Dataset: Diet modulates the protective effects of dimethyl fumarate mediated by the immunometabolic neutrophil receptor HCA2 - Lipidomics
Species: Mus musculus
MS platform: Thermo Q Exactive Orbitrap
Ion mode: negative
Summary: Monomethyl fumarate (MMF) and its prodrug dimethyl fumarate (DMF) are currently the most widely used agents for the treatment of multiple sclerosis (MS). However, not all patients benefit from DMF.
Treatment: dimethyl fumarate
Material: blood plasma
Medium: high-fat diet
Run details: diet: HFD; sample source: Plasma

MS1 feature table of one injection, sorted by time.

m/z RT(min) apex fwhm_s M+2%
727.624 15.78 2.1e5 13 -
637.592 15.78 1.8e5 10 -
726.548 15.78 1.8e5 12 -
1007.671 15.78 1.5e5 33 -
942.586 15.78 1.4e5 20 -
1010.574 15.78 1.1e5 20 29
702.603 15.78 1.0e5 9 -
1039.726 15.78 9.3e4 10 -
1076.661 15.78 8.4e4 31 -
1078.561 15.78 7.9e4 15 -
591.587 15.78 7.5e4 9 -
1146.548 15.78 5.6e4 15 -
754.661 15.78 5.3e4 12 -
826.638 15.78 4.9e4 13 -
778.621 15.78 4.5e4 12 -
824.616 15.78 4.1e4 10 -
854.677 15.82 8.2e5 10 -
886.658 15.82 7.1e5 17 16
833.679 15.82 6.8e5 15 13
782.611 15.82 3.9e5 12 13
752.564 15.82 3.4e5 12 14
808.671 15.82 3.3e5 10 -
1036.757 15.82 1.9e5 10 -
970.732 15.82 1.7e5 12 23
901.666 15.82 1.5e5 17 -
954.647 15.82 1.3e5 15 17
811.672 15.82 1.2e5 15 -
922.660 15.82 1.0e5 8 -
944.718 15.82 9.1e4 10 -
850.599 15.82 8.0e4 12 -
990.751 15.82 7.9e4 10 -
1022.634 15.82 7.7e4 19 -
1104.744 15.82 6.5e4 8 -
1037.642 15.82 6.3e4 15 -
654.583 15.82 6.0e4 9 -
1090.622 15.82 5.9e4 15 -
1038.719 15.82 5.8e4 10 -
1105.626 15.82 5.0e4 14 -
918.589 15.82 4.8e4 10 -
885.715 15.82 4.6e4 10 -
1158.610 15.82 4.4e4 14 -
874.867 15.82 4.0e4 18 -
1226.595 15.82 4.0e4 10 -
678.608 15.85 3.6e5 12 13
632.602 15.85 2.2e5 12 -
892.647 15.85 1.2e5 17 -
695.598 15.85 1.1e5 10 -
668.579 15.85 1.1e5 10 -
773.656 15.85 1.0e5 15 -
692.623 15.85 9.8e4 14 -
969.655 15.85 9.6e4 15 -
744.595 15.85 8.5e4 14 -
646.617 15.85 5.6e4 11 -
782.835 15.85 4.2e4 22 -
1173.614 15.85 3.9e4 10 -
812.667 15.88 2.5e5 11 -
856.627 15.88 1.8e5 11 -
816.616 15.91 2.9e5 12 -
884.603 15.91 5.8e4 12 -
918.665 15.91 5.1e4 14 -
537.902 15.91 4.5e4 77 -
924.615 15.91 4.1e4 9 -
674.589 15.95 8.2e5 14 32
701.608 15.95 6.4e5 11 -
728.645 15.95 2.2e5 11 -
848.643 15.95 1.3e5 19 -
752.605 15.95 1.2e5 11 -
798.597 15.95 1.0e5 8 -
790.601 15.95 9.4e4 23 -
800.518 15.95 7.5e4 8 -
802.515 15.95 6.4e4 8 -
698.633 15.95 5.8e4 8 -
932.795 15.97 1.7e5 10 -
946.693 15.97 1.6e5 13 -
945.690 15.97 1.5e5 13 -
880.668 15.97 1.1e5 9 -
882.663 15.97 8.7e4 23 -
1013.677 15.97 8.5e4 11 -
1026.675 15.97 7.4e4 13 -
817.679 15.97 7.1e4 13 -
1607.557 15.97 5.8e4 26 -
1081.668 15.97 5.2e4 15 -
770.609 15.97 4.7e4 10 -
1094.668 15.97 4.6e4 14 -
768.555 15.97 4.6e4 8 -
1149.648 15.97 3.9e4 17 -
877.704 16.03 7.0e5 13 16
890.697 16.03 5.3e5 13 18
652.590 16.03 4.4e5 13 -
606.584 16.03 3.1e5 11 -
1063.656 16.03 2.3e5 18 20
794.608 16.03 2.2e5 11 -
830.675 16.03 2.1e5 11 -
971.625 16.03 2.1e5 16 46
862.668 16.03 1.9e5 16 -
958.686 16.03 1.7e5 13 -
1202.603 16.03 1.5e5 18 -
998.643 16.03 1.4e5 17 -
2122.261 16.03 1.1e5 14 71
642.562 16.03 1.1e5 13 -
